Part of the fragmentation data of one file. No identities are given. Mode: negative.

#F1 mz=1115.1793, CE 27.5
521.094: 100 | 505.099: 52 | 271.025: 46 | 316.022: 45 | 300.027: 38 | 317.030: 20 | 301.035: 16 | 287.020: 14 | 299.020: 14 | 255.030: 12 | 139.003: 8 | 243.030: 8 | 165.990: 8 | 178.998: 7 | 522.097: 7 | 151.003: 7 | 110.000: 5 | 506.102: 5 | 227.034: 4

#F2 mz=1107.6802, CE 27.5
429.176: 100 | 249.113: 87 | 205.123: 58 | 89.023: 34 | 179.055: 25 | 101.023: 22 | 161.133: 22 | 119.034: 20 | 113.023: 16 | 385.186: 10 | 99.044: 8 | 143.034: 7 | 85.028: 6 | 161.045: 6 | 430.180: 4

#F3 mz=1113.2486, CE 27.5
297.077: 100 | 282.053: 71 | 617.142: 25 | 239.034: 20 | 254.058: 16 | 379.080: 7 | 267.030: 7 | 298.080: 5

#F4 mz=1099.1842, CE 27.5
505.099: 100 | 300.027: 84 | 271.025: 42 | 301.035: 29 | 255.030: 20 | 243.030: 7 | 506.102: 7 | 151.003: 7 | 178.998: 4

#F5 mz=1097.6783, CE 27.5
504.310: 100 | 279.233: 91 | 78.958: 16 | 224.069: 9 | 505.313: 6 | 280.236: 5

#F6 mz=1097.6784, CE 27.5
279.233: 100 | 504.309: 74 | 505.313: 6 | 78.958: 6 | 280.236: 5

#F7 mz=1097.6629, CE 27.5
309.207: 100 | 209.118: 98 | 197.118: 63 | 291.197: 24 | 253.093: 15 | 227.128: 13 | 111.080: 13 | 211.133: 9 | 169.123: 7 | 310.211: 5 | 235.082: 5 | 445.208: 5

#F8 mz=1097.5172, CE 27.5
1097.517: 100 | 971.485: 15 | 99.008: 10 | 85.028: 9 | 645.365: 7 | 113.023: 7 | 601.375: 6 | 487.343: 5 | 87.007: 5 | 101.023: 3 | 143.034: 3 | 569.349: 3 | 131.034: 2 | 972.491: 2 | 619.388: 2 | 763.425: 2 | 909.491: 2 | 469.332: 2 | 1079.510: 2 | 95.013: 2 | 439.323: 2 | 85.999: 1

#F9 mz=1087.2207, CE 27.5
301.035: 100 | 477.068: 78 | 151.003: 29 | 178.998: 13 | 609.146: 13 | 107.013: 8 | 300.028: 8 | 255.030: 7 | 121.028: 7 | 478.071: 6 | 271.025: 6 | 163.003: 5 | 302.039: 5 | 109.028: 4

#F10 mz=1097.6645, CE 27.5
309.207: 100 | 209.118: 61 | 171.102: 32 | 291.197: 18 | 197.118: 15 | 253.093: 11 | 137.096: 9 | 185.118: 9 | 227.128: 8 | 310.211: 7 | 119.086: 6 | 211.133: 5 | 445.206: 4

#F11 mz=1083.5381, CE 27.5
1083.538: 100 | 85.028: 14 | 113.023: 9 | 99.008: 9 | 75.007: 6 | 87.008: 6 | 125.023: 6 | 101.023: 6 | 143.034: 4 | 131.034: 3 | 95.013: 3 | 89.023: 3 | 1065.531: 2 | 97.028: 2 | 205.071: 2 | 83.013: 2 | 115.039: 2 | 87.044: 1 | 86.000: 1 | 103.039: 1 | 119.034: 1 | 139.002: 1

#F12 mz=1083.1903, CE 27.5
505.099: 100 | 300.027: 61 | 301.035: 45 | 271.025: 30 | 255.030: 28 | 489.104: 25 | 285.040: 20 | 284.032: 19 | 227.035: 10 | 243.030: 7 | 165.990: 7 | 506.102: 7 | 151.003: 6 | 299.019: 6 | 139.003: 5 | 110.000: 4

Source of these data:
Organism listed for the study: Indigofera bungeana
Mass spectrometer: Q Exactive
Project: Reference metabolome of Indigofera bungeana, several tissues, redundant spectra removed
